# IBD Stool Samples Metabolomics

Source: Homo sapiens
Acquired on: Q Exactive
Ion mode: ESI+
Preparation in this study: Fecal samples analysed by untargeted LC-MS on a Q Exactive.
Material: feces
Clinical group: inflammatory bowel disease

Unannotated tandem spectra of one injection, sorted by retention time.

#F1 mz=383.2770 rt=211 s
strong (>30%): 383.2773
medium (5-30%): 303.0504 119.0863 260.0900 85.0286 213.0168 163.1125 346.1465 214.0506 70.0655 107.0859 210.8323 60.0814 232.1824 339.4204 133.0312 128.0074 105.0336 127.9869
